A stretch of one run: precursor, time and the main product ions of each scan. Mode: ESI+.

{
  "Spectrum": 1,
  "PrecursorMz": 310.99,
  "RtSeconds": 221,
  "peaks": [[137.0018, 3], [145.1322, 8], [149.0453, 2], [163.0351, 4], [174.9272, 5], [177.0256, 3], [181.8914, 3], [209.0572, 4], [210.0888, 2], [217.2185, 5], [222.9993, 3], [230.9386, 2], [232.1671, 2], [233.8431, 3], [236.2502, 3], [251.2735, 5], [255.1195, 11], [257.1864, 4], [263.1593, 3], [265.0239, 13], [266.3167, 5], [275.1718, 48], [277.2418, 3], [279.1279, 10], [282.9849, 2], [293.0053, 100], [296.8766, 9], [298.7713, 8], [300.8400, 6], [302.1073, 4], [302.7892, 2]]
}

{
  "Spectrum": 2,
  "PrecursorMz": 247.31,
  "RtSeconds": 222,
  "peaks": [[106.9660, 3], [118.1151, 4], [145.0896, 3], [149.0437, 5], [151.0832, 2], [159.1683, 8], [162.9468, 6], [167.1114, 4], [170.9802, 2], [173.1382, 9], [187.2207, 10], [188.1914, 2], [191.1581, 19], [192.1971, 3], [201.1716, 10], [203.0700, 100], [205.1808, 4], [211.1425, 5], [216.1093, 6], [217.0364, 2], [218.7985, 22], [229.2453, 30], [230.2568, 3]]
}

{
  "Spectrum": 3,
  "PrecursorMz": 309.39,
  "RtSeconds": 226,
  "peaks": [[116.1354, 5], [120.9556, 5], [135.1370, 7], [149.0422, 4], [158.9173, 5], [165.1601, 8], [180.9953, 5], [213.0737, 12], [241.0748, 11], [249.1868, 16], [251.0357, 7], [259.0811, 10], [261.1166, 4], [264.2990, 6], [267.1338, 7], [273.1991, 33], [277.1587, 100], [278.0153, 6], [281.1944, 12], [282.2372, 10], [285.9061, 16], [291.3019, 86], [294.2565, 12], [298.9146, 7], [300.2883, 9], [300.9185, 5]]
}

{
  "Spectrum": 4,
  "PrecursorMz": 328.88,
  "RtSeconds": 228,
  "peaks": [[108.9853, 7], [131.0689, 8], [174.8301, 43], [187.0886, 6], [191.1623, 6], [196.1769, 8], [209.1208, 75], [226.8391, 8], [229.0796, 12], [233.0903, 10], [234.0080, 19], [240.7537, 7], [242.1310, 7], [246.7441, 16], [248.0948, 6], [251.9416, 8], [252.8877, 78], [269.9685, 100], [271.1468, 13], [275.1925, 41], [282.8624, 15], [296.3360, 20], [297.1678, 36], [298.2149, 16], [299.3098, 12], [300.8750, 18], [304.9533, 10], [309.1559, 10], [310.1534, 27], [311.2274, 73], [312.7844, 6], [319.9100, 53], [325.8698, 8], [326.8367, 13]]
}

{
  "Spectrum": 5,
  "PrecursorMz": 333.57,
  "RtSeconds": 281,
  "peaks": [[132.0274, 7], [173.1211, 8], [186.0635, 28], [186.9305, 14], [196.9754, 10], [198.0792, 8], [213.0956, 8], [221.0981, 6], [222.1971, 5], [227.1607, 10], [229.1856, 13], [230.1219, 77], [231.2882, 19], [241.0058, 9], [245.1529, 6], [251.2543, 7], [255.0757, 14], [256.0807, 33], [257.2253, 6], [265.1316, 31], [268.1087, 6], [274.1770, 98], [275.1682, 19], [282.1664, 5], [287.9443, 10], [300.1175, 58], [301.3588, 11], [303.2907, 100], [304.2341, 14], [315.2324, 32], [316.2704, 6], [317.2714, 10], [318.0206, 17], [319.1016, 23], [324.3204, 6], [328.3759, 6]]
}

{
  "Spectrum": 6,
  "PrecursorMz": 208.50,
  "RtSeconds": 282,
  "peaks": [[66.9746, 8], [81.0170, 100], [82.0148, 46], [83.0561, 9], [95.0588, 89], [96.0031, 68], [104.9637, 7], [110.0574, 33], [112.0367, 9], [122.0181, 6], [124.1326, 24], [125.0041, 8], [130.9740, 10], [135.1326, 8], [146.0395, 8], [150.9068, 5], [152.1321, 36], [164.9261, 10], [167.1510, 2], [178.9708, 16], [180.0279, 10], [188.1139, 2], [190.1760, 48], [191.1647, 5], [193.8471, 34]]
}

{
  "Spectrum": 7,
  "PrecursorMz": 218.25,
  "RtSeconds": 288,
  "peaks": [[81.0805, 9], [81.9841, 3], [94.0166, 5], [95.0905, 7], [95.9987, 10], [98.0023, 43], [104.9355, 14], [105.9788, 19], [106.9408, 8], [108.0564, 6], [109.0954, 13], [110.0967, 7], [119.0501, 15], [119.8849, 22], [121.1257, 10], [122.0344, 16], [123.1109, 4], [124.0600, 9], [127.0107, 44], [133.0015, 22], [134.0263, 47], [135.0994, 13], [136.1107, 15], [138.0507, 4], [144.8933, 4], [147.0130, 32], [148.0234, 77], [150.0897, 3], [158.8993, 100], [161.0951, 37], [162.1363, 92], [173.9966, 5], [175.0782, 18], [176.1933, 50], [190.1198, 19], [200.1019, 4]]
}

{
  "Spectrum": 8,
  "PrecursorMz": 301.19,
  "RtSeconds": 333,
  "peaks": [[107.0974, 12], [125.0487, 20], [136.8647, 10], [147.1611, 29], [155.1684, 11], [159.0348, 36], [164.8188, 6], [170.8694, 7], [173.1288, 9], [174.9341, 17], [176.9453, 13], [183.0070, 5], [186.8783, 13], [201.1409, 21], [211.0349, 5], [212.1501, 19], [217.0877, 6], [225.2074, 8], [233.0460, 10], [237.1689, 6], [238.9876, 5], [241.2568, 27], [243.1592, 61], [245.0036, 29], [254.1105, 8], [255.0947, 73], [258.1301, 15], [262.7806, 16], [264.7516, 16], [270.9532, 40], [272.7969, 19], [283.2871, 100], [284.3127, 11], [285.2642, 43], [289.9667, 5], [295.3113, 6]]
}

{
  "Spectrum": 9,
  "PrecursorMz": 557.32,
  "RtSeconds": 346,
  "peaks": [[193.0664, 7], [287.1456, 14], [311.3767, 13], [412.9497, 13], [421.0372, 3], [428.3076, 5], [443.3984, 100], [444.2505, 24], [455.3402, 6], [463.5069, 14], [480.9214, 7], [482.3465, 6], [489.0634, 9], [527.9064, 7], [529.7937, 6], [539.2101, 19], [540.3047, 26]]
}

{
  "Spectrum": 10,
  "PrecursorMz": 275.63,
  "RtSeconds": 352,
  "peaks": [[90.9096, 15], [105.0026, 23], [106.9822, 7], [116.9752, 7], [119.0478, 30], [121.0279, 11], [128.9951, 8], [131.0432, 26], [132.9861, 53], [145.0978, 53], [147.0548, 56], [157.0321, 10], [159.0666, 87], [160.1886, 6], [161.0709, 59], [169.0000, 7], [170.9437, 17], [173.1601, 67], [174.1158, 7], [175.1451, 12], [181.0916, 12], [183.1574, 21], [187.1339, 12], [189.0360, 8], [197.0378, 21], [198.2332, 6], [201.0626, 8], [205.1495, 6], [211.1989, 15], [215.1730, 17], [218.9888, 7], [229.2405, 28], [233.2225, 14], [239.2595, 51], [257.1777, 100], [258.1984, 12]]
}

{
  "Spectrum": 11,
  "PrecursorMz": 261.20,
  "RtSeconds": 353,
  "peaks": [[84.9509, 40], [108.9393, 3], [114.9330, 8], [121.1469, 8], [123.0294, 6], [132.0257, 5], [133.0380, 7], [135.0438, 7], [137.0909, 4], [147.0515, 59], [149.0511, 12], [151.1854, 2], [153.1447, 2], [158.9553, 10], [161.0724, 9], [162.9118, 5], [169.1507, 8], [173.1400, 18], [176.9881, 11], [178.9302, 13], [183.2218, 8], [187.1311, 23], [196.9673, 4], [199.0935, 10], [201.1865, 29], [201.9934, 2], [203.1556, 34], [205.1098, 22], [205.9990, 2], [214.9541, 12], [218.8806, 12], [225.2845, 13], [229.2698, 4], [233.2234, 11], [243.1831, 100], [247.0429, 5]]
}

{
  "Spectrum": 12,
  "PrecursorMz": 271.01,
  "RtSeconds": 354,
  "peaks": [[89.1055, 12], [130.8956, 11], [145.1431, 12], [147.1777, 31], [154.0560, 19], [157.0909, 18], [159.1797, 20], [163.1251, 6], [172.9435, 69], [183.0602, 9], [191.0685, 4], [194.2100, 5], [211.2554, 40], [215.0081, 53], [221.1830, 16], [225.2414, 14], [227.8396, 7], [229.1257, 36], [235.1105, 22], [239.0301, 41], [242.9557, 65], [250.1304, 10], [252.1422, 5], [252.9368, 100], [260.1117, 11], [262.2100, 31], [263.9366, 32]]
}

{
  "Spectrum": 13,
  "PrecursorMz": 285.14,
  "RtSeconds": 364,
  "peaks": [[177.0739, 8], [219.1223, 4], [222.8226, 3], [224.8679, 2], [229.1333, 4], [235.1877, 15], [237.1021, 3], [252.8646, 23], [266.9336, 68], [270.1618, 36], [270.8167, 100]]
}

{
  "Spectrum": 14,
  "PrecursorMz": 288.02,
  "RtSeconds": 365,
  "peaks": [[92.9932, 5], [105.0157, 21], [109.0603, 14], [121.0144, 19], [133.1118, 17], [143.0140, 4], [161.0982, 7], [163.0538, 7], [175.0715, 44], [176.0048, 18], [189.0068, 27], [197.1505, 19], [198.1866, 19], [204.1790, 100], [213.1395, 27], [226.1229, 24], [229.0642, 6], [231.1471, 41], [234.9159, 6], [241.2112, 18], [243.9943, 16], [246.1251, 4], [267.1751, 8], [270.0599, 26], [273.1861, 18], [275.2252, 7]]
}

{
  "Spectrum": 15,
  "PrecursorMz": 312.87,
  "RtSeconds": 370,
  "peaks": [[95.0501, 4], [115.1018, 14], [121.0971, 7], [121.9353, 2], [122.9747, 3], [148.1305, 5], [148.9961, 69], [175.1884, 6], [177.0610, 11], [185.0131, 6], [186.8744, 3], [189.1190, 6], [192.2368, 5], [198.9083, 14], [201.2313, 4], [204.9221, 100], [206.0569, 8], [219.1996, 8], [238.7536, 8], [248.9642, 3], [252.3081, 5], [256.8518, 31], [259.1422, 3], [265.2722, 4], [266.9688, 42], [269.1738, 5], [275.2778, 20], [276.3293, 9], [280.2236, 3], [281.0483, 4], [284.1141, 23], [284.9454, 8], [287.7493, 4], [295.3166, 20], [296.0818, 3]]
}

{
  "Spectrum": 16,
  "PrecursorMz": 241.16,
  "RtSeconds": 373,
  "peaks": [[121.0769, 4], [123.0772, 4], [136.0576, 2], [151.1534, 5], [153.1014, 10], [154.9962, 2], [157.0367, 7], [167.0955, 6], [185.1504, 3], [186.9385, 4], [196.1628, 15], [205.1151, 26], [213.2579, 15], [223.0705, 100], [225.0546, 6]]
}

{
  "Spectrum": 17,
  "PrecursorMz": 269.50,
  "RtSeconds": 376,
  "peaks": [[123.1568, 8], [135.1117, 10], [138.1342, 5], [145.1256, 4], [154.0302, 12], [163.1586, 10], [188.0223, 9], [199.0883, 10], [206.0399, 8], [212.7906, 3], [213.9701, 4], [217.1007, 5], [221.2121, 24], [233.1492, 20], [235.2854, 13], [236.0060, 5], [237.2688, 56], [251.0264, 100], [251.8011, 6], [253.2570, 11]]
}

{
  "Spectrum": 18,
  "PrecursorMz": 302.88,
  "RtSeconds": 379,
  "peaks": [[100.9488, 4], [108.9652, 17], [120.0197, 5], [121.0158, 15], [124.9494, 7], [127.1344, 37], [134.9149, 8], [143.0970, 6], [154.8746, 7], [156.9562, 4], [161.1813, 15], [171.0843, 5], [177.1255, 62], [189.0037, 10], [201.0371, 4], [206.9993, 5], [209.0035, 100], [213.2014, 14], [215.2605, 43], [221.1839, 4], [225.2041, 9], [226.0453, 6], [226.8711, 13], [229.2508, 19], [233.1163, 7], [234.8698, 9], [238.1703, 7], [240.2613, 4], [241.2196, 5], [242.2177, 12], [244.9286, 4], [267.1953, 28], [270.9722, 18], [274.8936, 13], [285.2849, 93], [294.2505, 16]]
}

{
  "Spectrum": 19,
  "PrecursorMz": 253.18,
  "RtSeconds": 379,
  "peaks": [[94.9902, 5], [108.9104, 2], [123.1522, 2], [137.0394, 5], [151.1915, 2], [154.9825, 3], [179.1000, 5], [181.0696, 2], [189.2082, 4], [192.8189, 2], [195.0615, 11], [207.1796, 4], [217.1088, 42], [225.1535, 69], [229.7671, 4], [235.1625, 100], [247.7252, 3]]
}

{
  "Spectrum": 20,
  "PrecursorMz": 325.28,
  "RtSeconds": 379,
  "peaks": [[113.0442, 4], [149.1928, 16], [156.9029, 3], [171.0399, 3], [185.1425, 3], [191.1140, 5], [197.1782, 5], [232.8730, 9], [252.9186, 7], [264.8013, 18], [266.2471, 13], [269.1631, 8], [274.9671, 17], [276.2621, 4], [279.0374, 9], [289.2982, 52], [293.1708, 37], [296.1603, 3], [307.1562, 100], [314.1697, 4], [321.9792, 7]]
}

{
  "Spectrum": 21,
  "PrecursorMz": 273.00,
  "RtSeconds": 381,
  "peaks": [[133.0027, 5], [133.8942, 2], [159.0982, 8], [173.1088, 3], [176.8598, 2], [181.1966, 4], [195.2510, 3], [203.2151, 13], [213.0267, 3], [215.0077, 10], [219.1559, 14], [227.2356, 3], [229.2113, 5], [245.0867, 23], [255.2960, 100], [258.3011, 11], [263.8741, 17]]
}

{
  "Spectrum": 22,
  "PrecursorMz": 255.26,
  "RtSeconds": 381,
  "peaks": [[84.9316, 2], [123.1291, 2], [127.1061, 4], [130.0794, 12], [150.9766, 3], [156.1055, 3], [162.8261, 7], [195.2152, 2], [199.0796, 2], [201.1345, 24], [209.1049, 10], [213.1480, 5], [219.2620, 32], [227.1021, 46], [227.9969, 4], [237.1333, 100], [245.8197, 6]]
}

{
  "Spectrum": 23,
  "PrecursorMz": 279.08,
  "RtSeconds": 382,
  "peaks": [[120.0441, 6], [149.0593, 30], [162.9672, 4], [167.0597, 2], [204.9760, 100], [210.9627, 3], [215.2235, 5], [219.1355, 3], [223.2732, 3], [233.0241, 3], [242.9945, 7], [246.7440, 2], [251.2435, 3], [261.1634, 14]]
}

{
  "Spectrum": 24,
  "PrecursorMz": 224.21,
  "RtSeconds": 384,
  "peaks": [[79.1050, 4], [80.9990, 6], [84.9454, 3], [95.0816, 3], [96.0905, 3], [97.1331, 6], [97.9481, 3], [109.0346, 2], [111.8999, 5], [125.0632, 3], [126.1635, 7], [136.1707, 6], [137.9586, 4], [143.0443, 3], [150.0876, 10], [153.1823, 8], [158.0285, 4], [162.0715, 3], [164.1696, 4], [165.0616, 3], [167.9005, 54], [177.1683, 12], [177.8328, 11], [179.0789, 7], [183.1372, 16], [196.1741, 12], [200.8232, 100], [206.0398, 32], [215.1738, 11]]
}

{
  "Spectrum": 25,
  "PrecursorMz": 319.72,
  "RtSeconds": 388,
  "peaks": [[122.8405, 16], [134.9977, 7], [140.8449, 12], [142.9715, 7], [150.9421, 6], [160.0808, 8], [165.0951, 6], [176.1045, 3], [191.1595, 15], [207.0607, 9], [209.1506, 23], [219.1596, 8], [224.9651, 28], [229.2120, 5], [231.0607, 10], [234.7844, 11], [237.2637, 6], [241.0338, 6], [244.8439, 18], [245.7571, 7], [257.0099, 5], [258.1149, 9], [259.2678, 27], [261.2231, 15], [262.8031, 6], [273.0444, 15], [273.8689, 14], [275.3216, 3], [276.9256, 37], [281.2027, 2], [287.0766, 27], [290.9863, 8], [295.7463, 7], [301.2131, 100], [310.1587, 12], [311.3846, 16]]
}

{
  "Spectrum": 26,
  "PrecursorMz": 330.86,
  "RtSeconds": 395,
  "peaks": [[146.9059, 4], [161.2005, 7], [176.9228, 11], [191.2002, 3], [199.2114, 6], [213.2057, 7], [225.0815, 3], [230.0575, 6], [237.0647, 26], [239.1996, 5], [243.2866, 6], [249.8932, 3], [254.8112, 7], [258.9734, 5], [261.2448, 6], [272.8097, 5], [275.1672, 21], [282.3260, 11], [284.3327, 9], [285.2261, 19], [298.2377, 6], [312.3339, 43], [313.2398, 21], [314.1279, 21], [321.2468, 100], [322.2559, 23], [323.3160, 2]]
}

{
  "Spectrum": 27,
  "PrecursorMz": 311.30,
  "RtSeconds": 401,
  "peaks": [[106.9439, 9], [121.1148, 11], [135.0653, 3], [163.1105, 3], [175.1307, 8], [177.0199, 6], [198.9994, 4], [201.1278, 7], [239.2689, 7], [241.1658, 5], [253.0490, 7], [255.0295, 2], [257.1884, 14], [258.1083, 3], [270.0976, 3], [273.1070, 3], [275.2745, 100], [293.2820, 18], [294.2706, 8], [296.9402, 2], [302.3079, 6]]
}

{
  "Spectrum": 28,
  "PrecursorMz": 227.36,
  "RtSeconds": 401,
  "peaks": [[67.0521, 3], [81.0463, 15], [83.0328, 7], [93.0317, 6], [95.0272, 28], [96.9797, 15], [101.0819, 6], [105.0608, 2], [107.0850, 8], [109.0388, 29], [111.0901, 14], [113.1257, 2], [120.9581, 20], [123.1612, 7], [124.9959, 5], [128.9411, 3], [135.0930, 57], [139.1503, 6], [143.0490, 16], [149.1865, 20], [153.0689, 12], [158.8874, 2], [162.9160, 3], [167.1026, 4], [170.9658, 5], [177.1424, 13], [181.0274, 5], [183.0722, 6], [185.1125, 3], [191.1024, 100], [197.2294, 3], [209.1864, 100]]
}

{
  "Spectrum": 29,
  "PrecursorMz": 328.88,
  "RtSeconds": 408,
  "peaks": [[98.9375, 3], [106.8831, 4], [133.9468, 3], [134.9453, 7], [159.1939, 7], [184.9870, 3], [187.1378, 2], [205.0493, 7], [209.1183, 4], [211.0703, 2], [217.1659, 8], [231.1580, 3], [233.1204, 5], [234.0397, 25], [237.1299, 2], [243.1280, 5], [245.2860, 7], [250.9679, 61], [252.8671, 100], [257.1277, 10], [270.2267, 6], [275.1838, 61], [284.8686, 19], [291.0526, 14], [295.0953, 9], [296.1862, 8], [297.0939, 19], [299.3297, 6], [301.1172, 15], [305.2385, 4], [311.2148, 47], [313.9768, 3], [320.2916, 26]]
}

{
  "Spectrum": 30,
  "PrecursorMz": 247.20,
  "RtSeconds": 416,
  "peaks": [[95.0087, 5], [97.0399, 4], [100.9189, 4], [106.8941, 3], [121.0429, 11], [123.1228, 7], [125.0684, 3], [129.1627, 4], [132.9207, 5], [133.9021, 2], [139.1224, 6], [141.9850, 3], [145.1119, 8], [146.9994, 6], [149.1224, 6], [151.1221, 7], [153.0238, 5], [155.0187, 6], [159.0904, 12], [161.1346, 12], [163.1337, 6], [165.1106, 18], [173.1278, 10], [175.0681, 6], [177.0968, 16], [185.0723, 13], [187.1414, 14], [189.1495, 2], [191.1119, 19], [201.1255, 39], [201.9074, 4], [204.9857, 4], [211.1969, 26], [219.1992, 32], [221.2318, 3], [229.2417, 100]]
}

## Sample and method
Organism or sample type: Okeania erythroflocculosa
Instrument: LTQ Advantage Max spectrometer
Method: LTQ Advantage Max
Study: Cyanobacteria, Okeania erythroflocculosa
